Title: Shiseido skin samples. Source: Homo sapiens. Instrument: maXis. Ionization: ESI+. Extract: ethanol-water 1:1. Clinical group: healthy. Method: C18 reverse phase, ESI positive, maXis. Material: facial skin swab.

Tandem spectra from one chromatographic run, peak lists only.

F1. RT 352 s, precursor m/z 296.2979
BEGIN PEAKS
157.0874 (16)
194.9161 (13)
195.1232 (14)
210.0268 (13)
216.9801 (15)
227.0544 (5)
249.8987 (15)
261.2242 (12)
263.2371 (9)
270.9200 (11)
276.9111 (16)
279.2393 (26)
296.2940 (100)
END PEAKS

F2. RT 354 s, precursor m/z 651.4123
BEGIN PEAKS
117.0929 (28)
177.1143 (19)
330.9991 (18)
412.8361 (16)
413.2794 (15)
420.8484 (16)
461.8393 (16)
526.7867 (17)
532.8190 (14)
545.7916 (14)
642.3376 (14)
649.3653 (15)
649.4053 (20)
651.4137 (100)
END PEAKS

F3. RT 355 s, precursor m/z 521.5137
BEGIN PEAKS
150.1389 (26)
196.0854 (25)
285.1833 (45)
293.1622 (28)
338.2688 (39)
376.8604 (32)
383.6697 (34)
436.8447 (26)
451.4866 (33)
498.4930 (29)
498.8343 (29)
507.4973 (100)
510.0014 (26)
518.3143 (31)
END PEAKS

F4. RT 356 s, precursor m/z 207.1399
BEGIN PEAKS
92.9878 (21)
110.1088 (14)
141.1265 (22)
142.0154 (30)
143.0193 (13)
160.0274 (14)
162.0461 (39)
163.0443 (21)
170.9632 (14)
178.0376 (25)
180.0543 (100)
188.0182 (21)
188.9739 (47)
195.7812 (36)
END PEAKS

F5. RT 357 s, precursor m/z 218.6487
BEGIN PEAKS
88.0799 (6)
142.0168 (7)
144.0358 (7)
148.0253 (7)
149.0098 (10)
150.0384 (8)
162.0443 (17)
180.0521 (13)
189.0434 (9)
207.1339 (10)
214.0764 (6)
214.1402 (7)
217.1059 (100)
END PEAKS

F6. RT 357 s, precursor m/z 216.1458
BEGIN PEAKS
98.9821 (51)
124.0338 (52)
137.1296 (62)
144.0280 (100)
150.0463 (81)
162.0368 (49)
162.0663 (65)
177.7992 (89)
180.0563 (72)
197.0101 (47)
197.0467 (54)
209.9497 (53)
211.0267 (85)
216.1445 (66)
END PEAKS

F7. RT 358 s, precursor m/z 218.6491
BEGIN PEAKS
180.0567 (11)
191.0573 (11)
192.1207 (15)
205.1391 (12)
213.0678 (8)
214.0830 (8)
217.1048 (100)
END PEAKS

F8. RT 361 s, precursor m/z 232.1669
BEGIN PEAKS
96.0791 (18)
98.9756 (9)
111.0789 (14)
123.1163 (13)
160.0283 (24)
188.1035 (11)
191.1824 (21)
196.0483 (12)
196.9407 (17)
209.0320 (11)
210.1161 (6)
213.0802 (6)
215.0220 (8)
232.1651 (100)
END PEAKS

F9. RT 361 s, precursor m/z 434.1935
BEGIN PEAKS
243.1686 (22)
254.1521 (8)
261.1711 (10)
287.1884 (11)
305.1967 (16)
313.1996 (12)
331.2162 (17)
349.2304 (9)
393.1604 (12)
394.8506 (8)
411.1745 (100)
414.1685 (7)
422.8578 (8)
429.1830 (42)
END PEAKS

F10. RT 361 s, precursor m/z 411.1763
BEGIN PEAKS
225.1490 (10)
243.1664 (20)
261.1749 (22)
269.1780 (14)
279.1824 (8)
287.1896 (15)
313.2051 (13)
331.2142 (49)
332.2122 (7)
349.2238 (16)
381.0241 (6)
393.1618 (22)
394.1644 (5)
411.1724 (100)
END PEAKS

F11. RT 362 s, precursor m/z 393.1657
BEGIN PEAKS
241.1466 (33)
243.1677 (57)
245.0722 (33)
261.1678 (67)
279.1838 (31)
287.1852 (35)
297.2441 (27)
305.2018 (57)
319.0953 (25)
331.2163 (100)
353.0447 (26)
368.8709 (31)
370.8730 (25)
391.2576 (25)
END PEAKS

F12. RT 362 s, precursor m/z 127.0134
BEGIN PEAKS
89.9635 (62)
99.0022 (100)
114.0269 (19)
END PEAKS

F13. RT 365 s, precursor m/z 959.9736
BEGIN PEAKS
245.0706 (68)
277.1095 (68)
443.2124 (84)
447.1612 (87)
497.2325 (97)
616.5260 (100)
633.1835 (66)
716.6552 (68)
778.0963 (76)
836.9603 (75)
848.9779 (83)
891.6417 (62)
932.4182 (70)
958.1051 (68)
END PEAKS

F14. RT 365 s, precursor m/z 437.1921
BEGIN PEAKS
225.1510 (6)
241.1485 (5)
243.1628 (10)
259.1578 (4)
261.1736 (7)
287.1901 (10)
306.2041 (4)
331.2196 (10)
357.2309 (6)
375.2436 (15)
376.2447 (8)
419.1783 (14)
420.1805 (4)
437.1877 (100)
END PEAKS

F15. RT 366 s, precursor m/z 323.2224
BEGIN PEAKS
207.0544 (10)
226.8560 (11)
243.9357 (8)
247.8700 (10)
277.0179 (8)
277.1005 (11)
278.0936 (7)
279.1053 (12)
287.2028 (11)
295.1207 (13)
314.7153 (7)
321.2093 (9)
321.2440 (14)
323.2194 (100)
END PEAKS

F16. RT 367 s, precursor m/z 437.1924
BEGIN PEAKS
225.1533 (4)
241.1483 (4)
243.1623 (7)
259.1593 (3)
261.1758 (4)
287.1856 (4)
313.2068 (4)
331.2149 (10)
357.2316 (9)
365.1496 (3)
375.2414 (21)
419.1786 (13)
420.1845 (4)
437.1868 (100)
END PEAKS

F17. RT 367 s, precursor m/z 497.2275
BEGIN PEAKS
202.1040 (24)
241.1491 (30)
242.9415 (29)
251.9480 (24)
269.8519 (23)
306.2090 (23)
359.8735 (49)
375.2387 (40)
417.0134 (30)
419.9988 (34)
437.1862 (100)
438.1767 (29)
455.1910 (39)
456.1823 (39)
END PEAKS

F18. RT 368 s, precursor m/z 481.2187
BEGIN PEAKS
223.1367 (6)
225.1526 (7)
241.1479 (9)
243.1626 (19)
261.1737 (9)
269.1806 (7)
287.1896 (17)
331.2133 (14)
357.2359 (8)
375.2442 (12)
401.2584 (21)
419.2678 (27)
420.2738 (7)
481.2132 (100)
END PEAKS

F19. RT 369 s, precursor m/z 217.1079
BEGIN PEAKS
135.9694 (6)
172.9708 (10)
173.1026 (11)
174.9783 (7)
181.0049 (8)
217.1057 (100)
END PEAKS

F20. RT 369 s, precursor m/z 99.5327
BEGIN PEAKS
79.0161 (26)
88.0236 (100)
97.0283 (27)
END PEAKS

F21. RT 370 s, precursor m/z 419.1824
BEGIN PEAKS
191.0693 (35)
222.9747 (26)
233.8918 (26)
240.9839 (35)
277.0003 (25)
280.9028 (22)
341.2654 (94)
365.1389 (25)
366.1449 (47)
383.1562 (65)
384.1650 (37)
387.2210 (21)
401.1680 (100)
405.6932 (22)
END PEAKS

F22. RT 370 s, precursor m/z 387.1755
BEGIN PEAKS
136.9219 (11)
154.9280 (19)
172.9372 (14)
190.9530 (44)
197.9231 (12)
330.9151 (10)
369.1105 (10)
369.1615 (100)
370.1686 (13)
370.8795 (22)
371.1689 (16)
385.2573 (10)
385.2864 (12)
387.1728 (75)
END PEAKS

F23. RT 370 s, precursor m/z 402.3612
BEGIN PEAKS
174.0707 (27)
230.9267 (24)
259.0131 (24)
265.0869 (30)
279.1274 (29)
283.2627 (100)
296.0616 (24)
296.8329 (27)
297.3041 (24)
342.1635 (25)
365.1508 (34)
369.1806 (23)
387.1714 (38)
400.3466 (100)
END PEAKS

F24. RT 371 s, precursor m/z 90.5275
BEGIN PEAKS
79.0183 (32)
88.0233 (100)
END PEAKS

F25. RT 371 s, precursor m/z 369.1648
BEGIN PEAKS
136.9220 (26)
154.9341 (22)
174.9540 (15)
190.9549 (22)
208.9648 (14)
211.9467 (18)
212.9671 (15)
305.6666 (19)
307.2184 (13)
307.8622 (14)
309.2746 (35)
322.3142 (15)
332.8517 (21)
369.1639 (100)
END PEAKS

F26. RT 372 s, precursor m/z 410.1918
BEGIN PEAKS
140.9148 (20)
190.9507 (21)
230.9466 (27)
244.8956 (21)
246.1586 (35)
277.0982 (21)
310.8977 (20)
312.3712 (33)
349.3318 (24)
351.2897 (33)
369.1626 (100)
369.3844 (27)
387.1768 (38)
389.8927 (29)
END PEAKS

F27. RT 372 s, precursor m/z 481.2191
BEGIN PEAKS
225.1518 (3)
243.1646 (7)
259.1594 (4)
261.1734 (8)
279.1835 (4)
287.1924 (8)
331.2147 (5)
357.2275 (3)
375.2391 (11)
401.2553 (11)
402.2568 (3)
419.2696 (17)
420.2671 (4)
481.2141 (100)
END PEAKS

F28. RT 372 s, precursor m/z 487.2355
BEGIN PEAKS
207.0525 (2)
227.1976 (3)
283.1720 (3)
310.9154 (2)
383.2321 (3)
406.2903 (2)
407.3396 (18)
408.3444 (5)
423.2661 (3)
445.2226 (2)
484.2193 (3)
484.7636 (2)
485.2141 (4)
487.2318 (100)
END PEAKS

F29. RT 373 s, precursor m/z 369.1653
BEGIN PEAKS
169.0225 (20)
190.9562 (21)
208.9637 (27)
268.2605 (23)
322.3118 (19)
323.1380 (19)
328.8821 (20)
335.1793 (22)
335.3567 (18)
343.1715 (20)
351.1496 (31)
359.8743 (20)
367.3690 (21)
369.1625 (100)
END PEAKS

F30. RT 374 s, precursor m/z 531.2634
BEGIN PEAKS
211.0433 (2)
233.0733 (1)
277.0974 (2)
407.2685 (1)
411.3108 (5)
412.3084 (4)
413.2657 (1)
427.3246 (2)
451.3079 (3)
451.3777 (2)
508.0260 (2)
529.2373 (3)
529.3440 (2)
531.2578 (100)
END PEAKS

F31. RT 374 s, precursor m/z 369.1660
BEGIN PEAKS
104.1080 (76)
107.0883 (57)
122.0999 (76)
156.9324 (61)
190.9503 (74)
226.1062 (57)
232.0040 (68)
250.9719 (53)
253.8864 (58)
267.9444 (56)
273.8874 (60)
314.8424 (53)
361.8801 (94)
369.1612 (100)
END PEAKS

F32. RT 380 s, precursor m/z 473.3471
BEGIN PEAKS
213.0419 (22)
236.1560 (43)
244.9159 (28)
265.0898 (26)
272.9311 (41)
288.8289 (25)
310.9103 (30)
352.7881 (36)
427.7997 (25)
435.9386 (24)
465.2395 (22)
471.3797 (27)
471.4372 (23)
473.3520 (100)
END PEAKS

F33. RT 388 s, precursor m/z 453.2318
BEGIN PEAKS
159.1161 (8)
202.9495 (10)
273.8536 (10)
359.8640 (9)
397.1720 (12)
398.8499 (10)
402.2582 (19)
411.2939 (8)
415.1837 (21)
415.2389 (10)
426.8482 (12)
451.2185 (27)
451.2900 (9)
453.2261 (100)
END PEAKS

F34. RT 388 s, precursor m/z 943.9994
BEGIN PEAKS
157.0646 (8)
255.2286 (7)
281.2420 (8)
347.0372 (8)
607.3995 (7)
624.7439 (7)
638.7157 (8)
687.2151 (7)
709.0026 (8)
724.3144 (7)
749.4172 (13)
751.7390 (8)
770.1826 (10)
943.9971 (100)
END PEAKS

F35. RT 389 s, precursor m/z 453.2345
BEGIN PEAKS
123.1134 (21)
199.1134 (17)
210.1193 (15)
233.0676 (16)
274.8927 (17)
350.3538 (19)
358.8346 (16)
360.3748 (17)
399.0437 (23)
402.2536 (29)
412.3083 (16)
426.2894 (20)
433.1987 (100)
451.2075 (53)
END PEAKS

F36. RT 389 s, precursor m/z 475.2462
BEGIN PEAKS
111.0766 (23)
133.0890 (39)
247.8734 (23)
269.9777 (24)
322.2085 (24)
349.7061 (21)
376.3767 (23)
451.2121 (36)
455.1007 (26)
456.2059 (26)
463.2345 (22)
473.2398 (31)
473.3441 (36)
475.2433 (100)
END PEAKS

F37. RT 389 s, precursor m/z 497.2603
BEGIN PEAKS
105.0695 (70)
107.0735 (63)
239.0816 (52)
251.0806 (65)
335.8286 (79)
339.9422 (48)
347.1259 (59)
358.1903 (47)
446.2984 (100)
452.8524 (54)
454.2560 (55)
494.2858 (58)
494.7618 (60)
494.8087 (97)
END PEAKS

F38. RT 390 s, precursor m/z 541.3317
BEGIN PEAKS
195.0983 (16)
221.1429 (15)
290.8964 (19)
358.8553 (18)
359.8712 (15)
381.7381 (15)
422.9852 (19)
498.4677 (19)
512.8289 (25)
538.3139 (18)
538.8223 (23)
539.2625 (31)
539.7713 (19)
541.3278 (100)
END PEAKS

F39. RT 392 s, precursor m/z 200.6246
BEGIN PEAKS
112.9912 (66)
137.0144 (39)
149.0128 (96)
167.0234 (100)
182.9571 (45)
182.9814 (35)
189.1122 (56)
198.1143 (46)
END PEAKS

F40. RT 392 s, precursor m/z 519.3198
BEGIN PEAKS
133.0889 (21)
204.0499 (17)
251.0888 (20)
311.8699 (15)
348.9864 (16)
415.9178 (21)
483.2742 (32)
507.5035 (32)
516.3554 (28)
516.7951 (26)
517.2723 (27)
517.3718 (100)
517.7772 (18)
519.3192 (70)
END PEAKS

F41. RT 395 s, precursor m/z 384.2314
BEGIN PEAKS
181.0634 (10)
203.0793 (7)
207.0609 (6)
225.0889 (8)
233.0724 (9)
259.0854 (6)
277.0965 (6)
300.1335 (10)
316.0583 (6)
321.1229 (6)
324.3268 (19)
382.1784 (14)
382.6826 (7)
384.2263 (100)
END PEAKS

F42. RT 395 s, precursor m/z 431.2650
BEGIN PEAKS
187.0743 (26)
217.1125 (29)
222.9727 (29)
265.0641 (31)
277.0028 (31)
316.2378 (31)
333.1837 (30)
379.1669 (63)
395.7165 (40)
397.1795 (52)
415.1829 (100)
423.2160 (33)
429.2634 (34)
429.3231 (78)
END PEAKS

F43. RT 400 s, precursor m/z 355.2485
BEGIN PEAKS
133.0856 (8)
199.0611 (9)
242.1422 (10)
288.9446 (8)
290.8956 (11)
296.1268 (6)
304.9690 (7)
313.0317 (14)
314.8720 (11)
326.2079 (7)
327.1882 (7)
338.8680 (11)
353.2586 (24)
355.2440 (100)
END PEAKS

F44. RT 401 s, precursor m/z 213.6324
BEGIN PEAKS
97.1040 (29)
131.0027 (51)
135.1205 (30)
140.9988 (26)
149.0127 (64)
157.9233 (29)
167.0227 (100)
170.1675 (28)
184.1124 (26)
193.1147 (42)
193.1725 (31)
197.1402 (33)
202.1239 (45)
211.1049 (37)
END PEAKS

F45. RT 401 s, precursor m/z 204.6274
BEGIN PEAKS
81.0721 (31)
95.0892 (29)
97.1025 (18)
111.0833 (18)
121.1017 (34)
125.0960 (27)
131.0005 (30)
135.1131 (23)
149.0100 (32)
151.1484 (22)
163.0058 (15)
167.0232 (100)
193.1158 (47)
193.1555 (26)
END PEAKS

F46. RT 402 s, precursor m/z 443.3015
BEGIN PEAKS
183.0809 (14)
203.0886 (9)
253.9160 (8)
257.1012 (8)
280.1036 (9)
333.8515 (8)
362.8627 (9)
389.8624 (10)
415.1827 (8)
422.0331 (9)
426.3281 (8)
441.3070 (12)
441.3332 (16)
443.2983 (100)
END PEAKS

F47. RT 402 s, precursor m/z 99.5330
BEGIN PEAKS
79.0168 (91)
80.9924 (30)
90.5263 (100)
99.5329 (89)
END PEAKS

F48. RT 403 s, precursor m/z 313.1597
BEGIN PEAKS
119.0029 (6)
161.0959 (16)
163.0739 (8)
177.1290 (100)
184.9452 (6)
189.0423 (22)
204.0881 (10)
207.0558 (64)
225.0652 (18)
248.9450 (8)
269.9072 (6)
275.0954 (10)
284.1814 (8)
313.1565 (83)
END PEAKS

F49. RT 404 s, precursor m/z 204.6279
BEGIN PEAKS
81.0727 (21)
97.0647 (31)
100.9961 (23)
111.1170 (21)
121.1063 (33)
131.0028 (29)
149.0104 (43)
151.0478 (27)
153.0061 (18)
167.0258 (100)
193.1173 (53)
197.2166 (26)
202.1315 (24)
203.1208 (19)
END PEAKS

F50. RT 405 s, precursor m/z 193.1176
BEGIN PEAKS
95.0869 (31)
137.1304 (5)
149.0117 (49)
156.9637 (26)
167.0239 (100)
168.0241 (34)
174.9765 (53)
175.0484 (24)
176.9797 (30)
193.1184 (59)
END PEAKS

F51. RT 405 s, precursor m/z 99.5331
BEGIN PEAKS
87.0084 (13)
88.0238 (100)
97.0295 (70)
END PEAKS

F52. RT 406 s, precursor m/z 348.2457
BEGIN PEAKS
112.0306 (9)
121.1062 (11)
167.0226 (10)
199.1148 (6)
223.0507 (11)
237.2220 (19)
293.1760 (17)
311.1932 (17)
311.2639 (9)
312.1949 (8)
323.3885 (6)
329.2003 (21)
330.1996 (8)
348.2454 (100)
END PEAKS

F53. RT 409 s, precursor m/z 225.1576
BEGIN PEAKS
81.0717 (44)
81.0897 (61)
88.0791 (57)
143.0170 (35)
160.0303 (60)
162.0465 (98)
178.0434 (67)
180.0522 (35)
191.1887 (58)
191.9396 (70)
202.1223 (53)
202.9480 (68)
218.1318 (60)
223.1565 (100)
END PEAKS

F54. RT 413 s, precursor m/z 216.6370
BEGIN PEAKS
84.9609 (23)
128.9818 (23)
146.1009 (37)
165.0101 (24)
167.0239 (92)
174.1064 (40)
183.1116 (39)
192.9841 (25)
197.0111 (29)
205.1241 (100)
206.1263 (52)
207.0502 (26)
215.0923 (23)
215.1292 (31)
END PEAKS

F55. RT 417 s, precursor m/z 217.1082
BEGIN PEAKS
95.0498 (88)
120.0739 (16)
120.1333 (19)
149.0143 (97)
167.0193 (44)
197.1256 (75)
205.1514 (91)
206.1423 (17)
215.1318 (100)
END PEAKS

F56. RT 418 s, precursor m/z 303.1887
BEGIN PEAKS
172.1839 (3)
183.0694 (3)
237.0068 (3)
267.1647 (8)
269.2012 (4)
275.0778 (4)
282.2101 (3)
285.1740 (41)
285.2925 (3)
286.1782 (17)
293.0985 (3)
301.1287 (4)
301.1626 (4)
303.1845 (100)
END PEAKS

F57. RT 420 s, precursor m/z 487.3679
BEGIN PEAKS
174.0710 (25)
189.0430 (17)
221.1533 (16)
232.1370 (15)
283.9483 (15)
311.9160 (16)
312.9076 (19)
334.3059 (15)
356.0685 (19)
426.7107 (15)
466.2331 (18)
467.2288 (27)
471.2485 (15)
485.1122 (100)
END PEAKS

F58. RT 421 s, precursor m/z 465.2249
BEGIN PEAKS
269.1880 (36)
271.1925 (26)
287.1856 (32)
316.2329 (19)
360.2538 (31)
362.8320 (20)
369.2997 (20)
379.8771 (19)
385.2629 (21)
403.2716 (100)
404.2692 (29)
428.8466 (29)
444.8386 (21)
449.3530 (28)
END PEAKS

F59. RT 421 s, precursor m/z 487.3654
BEGIN PEAKS
90.0640 (5)
262.9152 (6)
288.1858 (6)
339.8583 (7)
370.8936 (6)
403.2628 (7)
414.2688 (7)
419.2491 (6)
424.1817 (7)
425.8309 (9)
484.3119 (5)
485.1118 (17)
485.3965 (7)
487.3593 (100)
END PEAKS

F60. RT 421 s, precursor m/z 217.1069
BEGIN PEAKS
95.0873 (13)
123.1219 (16)
149.0065 (15)
167.0189 (10)
176.0567 (11)
193.9543 (16)
217.1055 (100)
END PEAKS
